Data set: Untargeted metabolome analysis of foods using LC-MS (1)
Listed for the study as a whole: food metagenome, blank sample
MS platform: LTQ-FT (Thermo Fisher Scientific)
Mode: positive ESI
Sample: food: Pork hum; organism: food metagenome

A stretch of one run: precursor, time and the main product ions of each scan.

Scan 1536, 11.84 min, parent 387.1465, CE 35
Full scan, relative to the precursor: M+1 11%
m/e  relative abundance
205.0620  100
287.3480  4
290.3241  3
369.2899  9

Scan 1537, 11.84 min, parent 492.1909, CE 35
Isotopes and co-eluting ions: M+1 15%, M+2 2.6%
m/e  relative abundance
148.0005  49
149.3456  24
150.0983  100
182.7359  18
378.4916  21
476.6281  14

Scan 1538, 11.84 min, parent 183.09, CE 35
m/e  relative abundance
128.9887  10
146.8689  50
164.9329  100

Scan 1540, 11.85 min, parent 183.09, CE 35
m/e  relative abundance
128.9853  12
146.8402  50
164.8807  100

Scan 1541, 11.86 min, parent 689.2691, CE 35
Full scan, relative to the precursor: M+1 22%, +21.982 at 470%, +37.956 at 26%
m/e  relative abundance
205.0907  2
347.3337  14
365.3242  9
367.2377  40
381.0154  3
467.4093  3
509.3878  64
510.3175  7
517.6536  4
527.2715  2
529.2802  100
574.7585  6
671.5167  2
672.3113  3

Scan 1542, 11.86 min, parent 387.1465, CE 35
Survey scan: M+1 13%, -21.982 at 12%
m/e  relative abundance
204.9981  100
369.2329  5

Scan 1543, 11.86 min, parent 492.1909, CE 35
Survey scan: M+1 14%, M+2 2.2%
m/e  relative abundance
148.0763  100
148.8638  12
150.0112  23
185.0717  3
214.1554  4
234.0060  10
347.2100  4
417.8162  5
440.3964  8
476.3657  3

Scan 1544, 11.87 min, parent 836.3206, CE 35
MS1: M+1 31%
m/e  relative abundance
361.1844  100
761.8029  99
803.6696  48

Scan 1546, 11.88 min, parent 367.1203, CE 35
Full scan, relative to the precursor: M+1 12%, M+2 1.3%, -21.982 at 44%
m/e  relative abundance
204.9922  100

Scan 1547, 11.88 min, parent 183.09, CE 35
m/e  relative abundance
128.9958  9
146.8545  51
164.9013  100

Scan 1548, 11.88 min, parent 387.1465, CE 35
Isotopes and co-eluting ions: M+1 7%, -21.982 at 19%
m/e  relative abundance
205.0162  100
209.9933  6
227.2510  9
248.8661  2
272.1552  15
273.1176  4
295.7019  6
305.1874  3
321.2736  3
325.1368  2
341.2119  12
351.4159  2
369.1032  33
370.0679  3

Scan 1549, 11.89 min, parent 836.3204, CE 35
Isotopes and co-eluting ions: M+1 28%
m/e  relative abundance
312.9890  27
672.6158  100
675.6467  28
676.6450  47
755.6539  49
794.7961  74

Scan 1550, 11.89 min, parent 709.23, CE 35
m/e  relative abundance
365.2062  32
366.4218  3
367.2476  100
536.6967  5
537.3382  4
671.0331  5

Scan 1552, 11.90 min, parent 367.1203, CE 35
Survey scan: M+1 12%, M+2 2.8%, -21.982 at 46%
m/e  relative abundance
205.0116  100

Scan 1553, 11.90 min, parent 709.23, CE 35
m/e  relative abundance
350.0195  100
674.0872  33
691.1270  40

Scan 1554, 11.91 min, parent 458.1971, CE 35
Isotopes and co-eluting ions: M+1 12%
m/e  relative abundance
163.1252  31
197.0468  26
295.8862  24
369.9713  34
414.1024  16
439.2635  57
440.4672  28
441.5146  100

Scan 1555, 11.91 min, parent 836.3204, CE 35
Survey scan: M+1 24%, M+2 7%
m/e  relative abundance
359.1182  64
675.4684  100
683.1708  75

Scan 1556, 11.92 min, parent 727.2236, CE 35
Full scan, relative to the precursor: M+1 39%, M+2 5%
m/e  relative abundance
326.2045  11
362.7729  78
384.0187  100
393.3395  17
479.7476  47
498.1863  17
539.2996  22
597.3636  39
710.1665  15

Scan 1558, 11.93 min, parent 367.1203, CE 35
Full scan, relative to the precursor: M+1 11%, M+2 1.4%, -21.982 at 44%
m/e  relative abundance
205.0692  100

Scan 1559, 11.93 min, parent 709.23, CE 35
m/e  relative abundance
365.1925  28
367.2917  100
410.1721  2

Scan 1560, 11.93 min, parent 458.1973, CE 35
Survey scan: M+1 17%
m/e  relative abundance
203.8641  5
296.1701  9
309.9069  100
332.1103  18
342.2819  24
385.8090  29
394.1065  26
411.4026  9
439.3462  15
440.2802  30

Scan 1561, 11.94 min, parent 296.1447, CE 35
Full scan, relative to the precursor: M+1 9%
m/e  relative abundance
104.0219  29
113.9843  78
174.8211  19
206.0580  100
221.1505  14
237.2588  11
277.2299  76
278.0284  85

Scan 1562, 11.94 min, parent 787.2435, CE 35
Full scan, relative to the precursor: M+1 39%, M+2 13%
m/e  relative abundance
344.9917  33
367.3616  9
443.0229  100
630.5418  38
768.9592  25

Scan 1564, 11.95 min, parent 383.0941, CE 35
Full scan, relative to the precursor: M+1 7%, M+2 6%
m/e  relative abundance
197.9123  10
221.0905  20
311.2040  86
346.2081  53
364.3306  15
365.1425  100

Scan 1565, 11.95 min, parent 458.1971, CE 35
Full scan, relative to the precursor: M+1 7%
m/e  relative abundance
299.0309  19
309.8777  100
311.3401  18
346.2577  79
418.8417  27
440.3648  58
448.6940  52

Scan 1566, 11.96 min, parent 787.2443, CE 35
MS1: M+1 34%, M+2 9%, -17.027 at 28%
m/e  relative abundance
367.7089  26
443.0293  100
585.2049  38

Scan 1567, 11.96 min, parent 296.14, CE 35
m/e  relative abundance
104.1243  16
167.0746  44
170.9413  24
187.0063  20
214.8151  63
234.0202  7
236.9938  100
252.2931  9

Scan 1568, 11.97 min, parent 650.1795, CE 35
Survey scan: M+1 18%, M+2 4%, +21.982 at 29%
m/e  relative abundance
306.0973  100
530.2036  3

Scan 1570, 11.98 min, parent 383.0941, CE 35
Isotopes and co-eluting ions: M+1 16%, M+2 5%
m/e  relative abundance
204.8713  76
221.0806  100
251.3098  58
293.9001  85

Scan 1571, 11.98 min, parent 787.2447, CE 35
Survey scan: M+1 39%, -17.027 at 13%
m/e  relative abundance
367.4010  29
440.8050  6
443.1534  100
462.3119  20
529.1802  13
530.2258  10
624.5671  5
631.6754  4
689.1418  24
726.4106  14

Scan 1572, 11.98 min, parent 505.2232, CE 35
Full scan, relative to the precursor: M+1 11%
m/e  relative abundance
143.8649  4
161.0775  100
221.1862  6
324.8989  4
336.1937  3
367.3557  50
369.3748  22
376.0542  4
385.1977  32
407.1939  15
486.9134  3

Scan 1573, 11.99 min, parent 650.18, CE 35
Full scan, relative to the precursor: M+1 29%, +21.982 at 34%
m/e  relative abundance
306.0521  100
368.2153  2
467.9902  4
530.2075  11
641.0132  2

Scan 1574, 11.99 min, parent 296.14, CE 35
m/e  relative abundance
114.0142  100
173.1246  3
225.0651  9
250.1363  3
266.2636  18
273.7142  8
278.1213  5
287.2550  8

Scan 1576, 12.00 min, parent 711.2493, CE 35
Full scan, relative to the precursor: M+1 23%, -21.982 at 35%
m/e  relative abundance
367.2341  100

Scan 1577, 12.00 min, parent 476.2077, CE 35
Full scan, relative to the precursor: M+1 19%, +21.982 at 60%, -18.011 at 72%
m/e  relative abundance
147.9925  90
329.1091  28
363.2378  16
418.3807  100
458.2851  7

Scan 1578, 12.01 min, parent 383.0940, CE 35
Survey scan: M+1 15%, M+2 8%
m/e  relative abundance
165.9918  11
285.1821  26
321.0104  36
323.2779  13
325.0784  9
365.2260  100

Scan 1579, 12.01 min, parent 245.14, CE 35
m/e  relative abundance
132.0178  100
146.9074  5
227.1304  5
228.1697  2

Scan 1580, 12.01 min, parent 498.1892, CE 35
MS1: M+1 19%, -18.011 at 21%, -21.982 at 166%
m/e  relative abundance
367.1653  100

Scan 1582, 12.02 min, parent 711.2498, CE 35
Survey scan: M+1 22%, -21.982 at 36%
m/e  relative abundance
367.1786  100

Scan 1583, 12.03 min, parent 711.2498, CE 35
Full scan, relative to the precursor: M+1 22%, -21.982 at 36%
m/e  relative abundance
350.1055  4
367.1604  100
368.1852  26
